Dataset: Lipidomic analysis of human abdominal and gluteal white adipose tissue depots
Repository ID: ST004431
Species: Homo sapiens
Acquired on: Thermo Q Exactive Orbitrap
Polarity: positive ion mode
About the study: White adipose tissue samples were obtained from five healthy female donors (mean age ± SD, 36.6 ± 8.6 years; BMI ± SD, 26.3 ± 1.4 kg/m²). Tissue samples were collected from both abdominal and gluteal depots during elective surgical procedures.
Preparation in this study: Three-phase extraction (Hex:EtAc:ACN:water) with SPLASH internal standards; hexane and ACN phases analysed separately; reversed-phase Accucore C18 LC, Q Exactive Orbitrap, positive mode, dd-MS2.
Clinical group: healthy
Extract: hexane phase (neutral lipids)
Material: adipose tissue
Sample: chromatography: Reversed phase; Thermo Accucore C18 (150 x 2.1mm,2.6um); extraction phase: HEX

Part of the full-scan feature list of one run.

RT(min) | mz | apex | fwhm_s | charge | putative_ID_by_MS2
18.45 | 601.5217 | 2.2e6 | 13 | 1 | C39H70O5 [M+H-H2O]+
18.45 | 819.6246 | 2.0e6 | 29 | - |
18.50 | 818.8064 | 7.2e6 | 31 | 1 |
18.50 | 573.4884 | 3.1e6 | 18 | 1 |
18.50 | 818.8292 | 2.6e6 | 24 | 1 |
18.50 | 766.7515 | 1.6e6 | 21 | 1 |
18.54 | 970.7868 | 2.0e6 | 18 | 1 | C63H104NO6+
18.54 | 545.4582 | 1.7e6 | 26 | 1 |
18.59 | 740.6781 | 1.9e8 | 13 | 1 |
18.59 | 745.6331 | 6.9e6 | 13 | 1 |
18.59 | 495.4426 | 4.1e6 | 16 | 1 |
18.59 | 523.4727 | 2.1e6 | 16 | - |
18.63 | 944.7680 | 1.9e6 | 10 | 1 | C61H102NO6+
18.67 | 870.7561 | 7.3e8 | 37 | 1 | TG 52:5, C55H96O6 [M+NH4]+
18.67 | 871.8299 | 2.0e6 | 36 | - |
18.67 | 587.5547 | 1.6e6 | 13 | 1 |
18.72 | 914.7820 | 2.3e6 | 34 | - |
18.72 | 915.7826 | 2.2e6 | 16 | 1 |
18.76 | 896.7715 | 7.2e8 | 18 | 1 | TG 54:6, C57H98O6 [M+NH4]+
18.76 | 865.6690 | 4.8e6 | 37 | 1 |
18.76 | 844.8083 | 3.3e6 | 21 | 1 |
18.80 | 901.7266 | 2.6e7 | 36 | 1 | C57H98O6 [M+Na]+
18.80 | 896.6797 | 4.9e6 | 18 | 1 |
18.80 | 896.6980 | 3.7e6 | 18 | 1 |
18.80 | 969.7192 | 2.1e6 | 34 | 1 |
18.80 | 896.6536 | 1.9e6 | 21 | - |
18.85 | 946.7873 | 2.7e7 | 23 | 1 |
18.85 | 888.7671 | 4.6e6 | 21 | 1 | C55H98O7 [M+NH4]+
18.85 | 756.7009 | 3.7e6 | 16 | - |
18.85 | 899.7117 | 2.2e6 | 16 | 1 |
18.89 | 908.7724 | 5.1e6 | 36 | 1 | TG 55:7, C58H98O6 [M+NH4]+
18.89 | 870.6679 | 5.0e6 | 34 | 1 |
18.89 | 870.6864 | 4.3e6 | 31 | 1 |
18.89 | 972.8012 | 3.5e6 | 21 | 1 | TG 60:10, C63H102O6 [M+NH4]+
18.93 | 806.7256 | 2.0e8 | 23 | 1 | TG 47:2, C50H92O6 [M+NH4]+
18.93 | 875.7109 | 3.0e7 | 36 | 1 | C55H96O6 [M+Na]+
18.93 | 891.6870 | 5.5e6 | 34 | 1 |
18.93 | 943.7026 | 2.1e6 | 18 | 1 |
18.93 | 870.8701 | 1.6e6 | 29 | - |
18.98 | 920.7714 | 8.8e7 | 13 | 1 |
